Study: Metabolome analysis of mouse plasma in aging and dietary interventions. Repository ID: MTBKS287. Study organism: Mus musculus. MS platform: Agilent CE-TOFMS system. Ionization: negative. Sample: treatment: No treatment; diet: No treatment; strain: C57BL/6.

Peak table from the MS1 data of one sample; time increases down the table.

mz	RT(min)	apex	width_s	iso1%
60.591	4.90	3.7e3	5	-
124.036	4.90	3.1e3	10	-
60.918	4.90	2.5e3	10	-
194.984	4.90	1.8e3	5	-
121.612	4.90	1.7e3	5	-
92.414	4.91	2.2e3	4	-
121.804	4.91	1.6e3	9	-
59.979	4.92	1.3e4	6	-
58.740	4.93	4.3e3	9	-
58.541	4.93	2.9e3	5	-
120.191	4.95	8.2e3	6	-
60.790	4.95	3.0e3	7	-
118.154	4.95	2.0e3	6	-
150.048	4.95	1.8e3	73	-
60.320	4.96	5.2e3	5	-
60.148	4.98	7.5e3	9	-
58.910	4.98	4.2e3	5	-
121.137	4.98	2.9e3	5	-
60.121	4.99	8.6e3	21	-
61.090	4.99	3.1e3	7	-
118.104	4.99	2.2e3	9	-
58.941	5.00	4.8e3	15	-
118.971	5.00	1.8e3	10	-
58.865	5.01	4.2e3	4	-
92.471	5.01	1.9e3	8	-
120.338	5.02	5.4e3	8	-
682.030	5.02	1.8e3	9	-
61.555	5.03	1.7e3	8	-
58.709	5.04	4.1e3	5	-
118.426	5.04	2.1e3	7	-
60.605	5.05	3.6e3	12	-
120.320	5.06	5.1e3	6	-
58.785	5.06	4.3e3	7	-
60.963	5.06	2.5e3	6	-
61.482	5.06	1.9e3	7	-
121.792	5.06	1.5e3	5	-
96.969	5.08	1.8e3	19	-
61.610	5.08	1.6e3	10	-
120.665	5.10	3.3e3	6	-
60.442	5.11	4.5e3	5	-
58.594	5.11	3.5e3	7	-
124.036	5.11	2.9e3	53	-
92.369	5.12	2.5e3	7	-
92.133	5.13	1.0e4	5	-
120.173	5.13	7.7e3	9	-
60.221	5.13	6.7e3	8	-
120.549	5.13	3.9e3	9	-
60.782	5.13	2.9e3	3	-
92.163	5.14	5.1e3	5	-
118.376	5.14	2.0e3	7	-
60.166	5.15	7.1e3	5	-
118.110	5.15	2.0e3	6	-
122.036	5.16	2.7e3	7	-
60.936	5.16	2.5e3	5	-
61.614	5.16	1.7e3	5	-
96.974	5.18	1.7e3	21	-
58.972	5.19	4.4e3	4	-
118.009	5.19	1.8e3	6	-
121.560	5.19	1.7e3	11	-
61.546	5.19	1.7e3	9	-
60.958	5.22	2.4e3	7	-
118.312	5.22	2.1e3	5	-
60.185	5.23	6.7e3	18	-
118.528	5.23	1.9e3	5	-
682.029	5.23	1.6e3	3	-
59.979	5.24	1.3e4	8	-
61.345	5.24	2.0e3	9	-
194.984	5.24	1.9e3	9	-
73.029	5.24	1.6e3	37	-
123.989	5.25	2.3e3	4	-
60.401	5.26	4.5e3	8	-
60.093	5.28	1.0e4	6	-
60.927	5.28	2.5e3	7	-
120.613	5.29	3.7e3	5	-
60.600	5.29	3.5e3	4	-
121.227	5.29	2.5e3	5	-
682.020	5.29	1.7e3	6	-
120.383	5.30	4.8e3	4	-
58.495	5.30	2.3e3	9	-
61.792	5.30	1.5e3	7	-
120.920	5.32	2.8e3	7	-
61.870	5.32	1.5e3	8	-
60.442	5.33	4.7e3	7	-
60.564	5.33	3.6e3	6	-
60.474	5.34	4.1e3	5	-
60.646	5.35	3.4e3	4	-
61.300	5.35	2.3e3	3	-
106.022	5.35	1.9e3	22	-
120.358	5.37	4.8e3	13	-
92.191	5.37	4.0e3	7	-
92.493	5.39	1.7e3	5	-
60.166	5.40	6.8e3	9	-
123.994	5.40	2.1e3	8	-
682.029	5.40	1.8e3	5	-
118.781	5.40	1.6e3	8	-
61.774	5.40	1.5e3	4	-
61.090	5.41	3.1e3	9	-
60.093	5.42	1.0e4	17	-
60.963	5.42	2.5e3	8	-
61.313	5.42	2.1e3	6	-
60.804	5.43	2.8e3	6	-
121.792	5.43	1.5e3	6	-
60.419	5.44	4.5e3	7	-
92.162	5.45	4.8e3	7	-
60.537	5.47	3.9e3	5	-
61.291	5.47	2.1e3	4	-
61.783	5.48	1.5e3	4	-
60.338	5.50	5.1e3	5	-
121.215	5.50	2.2e3	3	-
123.990	5.50	2.2e3	25	-
118.812	5.51	1.7e3	5	-
58.723	5.52	4.1e3	6	-
120.518	5.53	3.9e3	5	-
62.028	5.53	2.4e3	5	-
118.933	5.53	1.7e3	4	-
118.426	5.54	2.1e3	6	-
60.759	5.55	2.9e3	5	-
91.035	5.55	2.2e3	12	-
134.048	5.55	2.1e3	4	-
92.133	5.57	9.3e3	21	-
58.954	5.57	4.6e3	8	-
75.980	5.57	2.6e3	230	-
60.863	5.57	2.6e3	5	-
92.594	5.57	1.5e3	5	-
60.113	5.58	8.5e3	5	-
60.564	5.58	3.7e3	9	-
58.528	5.58	2.8e3	5	-
60.945	5.58	2.5e3	3	-
121.740	5.58	1.5e3	5	-
120.281	5.59	5.9e3	5	-
92.191	5.59	4.1e3	12	-
152.064	5.59	2.7e3	64	-
96.974	5.59	1.7e3	12	-
118.199	5.60	2.1e3	5	-
119.962	5.62	7.3e3	17	-
121.138	5.62	2.9e3	3	-
118.477	5.63	2.0e3	7	-
106.022	5.63	2.0e3	25	-
194.984	5.63	1.8e3	21	-
682.021	5.63	1.8e3	15	-
92.147	5.65	9.7e3	9	-
60.854	5.67	2.7e3	7	-
119.777	5.69	9.8e3	7	-
58.968	5.69	4.5e3	3	-
150.044	5.69	1.5e3	13	-
60.117	5.70	8.6e3	7	-
118.413	5.70	2.0e3	7	-
134.044	5.71	2.5e3	51	-
61.445	5.71	1.7e3	5	-
61.090	5.72	3.2e3	7	-
92.313	5.72	2.9e3	6	-
118.047	5.73	1.9e3	5	-
96.970	5.73	1.4e3	5	-
61.195	5.74	2.3e3	6	-
120.409	5.75	4.5e3	7	-
60.121	5.77	9.0e3	12	-
58.972	5.77	4.5e3	8	-
58.492	5.77	2.0e3	4	-
119.810	5.78	8.7e3	5	-
58.830	5.78	4.1e3	5	-
60.863	5.78	2.8e3	5	-
120.805	5.79	2.9e3	4	-
61.236	5.79	2.3e3	6	-
92.593	5.79	1.5e3	5	-
120.747	5.80	3.1e3	5	-
120.991	5.80	2.5e3	7	-
58.910	5.81	4.2e3	5	-
92.448	5.81	2.0e3	7	-
58.714	5.84	4.3e3	7	-
60.841	5.84	2.8e3	7	-
682.022	5.84	1.7e3	46	-
61.418	5.86	1.8e3	3	-
118.635	5.86	1.8e3	5	-
60.211	5.87	6.4e3	4	-
121.259	5.87	2.2e3	6	-
120.191	5.88	7.7e3	8	-
59.914	5.89	8.1e3	7	-
120.396	5.89	4.7e3	6	-
60.130	5.90	8.7e3	5	-
118.439	5.90	1.9e3	7	-
121.631	5.91	1.7e3	6	-
96.969	5.91	1.7e3	3	-
121.702	5.91	1.6e3	7	-
150.044	5.91	1.5e3	6	-
123.994	5.92	2.1e3	9	-
194.988	5.92	1.9e3	16	-
118.927	5.92	1.8e3	8	-
121.228	5.93	2.3e3	9	-
92.147	5.96	9.0e3	8	-
60.185	5.96	6.8e3	11	-
150.048	5.96	1.6e3	21	-
121.817	5.96	1.5e3	12	-
59.923	5.97	8.0e3	7	-
96.974	5.97	1.5e3	13	-
118.287	5.98	2.1e3	6	-
60.166	5.99	7.2e3	8	-
58.968	5.99	4.5e3	5	-
61.761	5.99	1.7e3	7	-
92.560	5.99	1.5e3	9	-
60.293	6.00	5.6e3	7	-
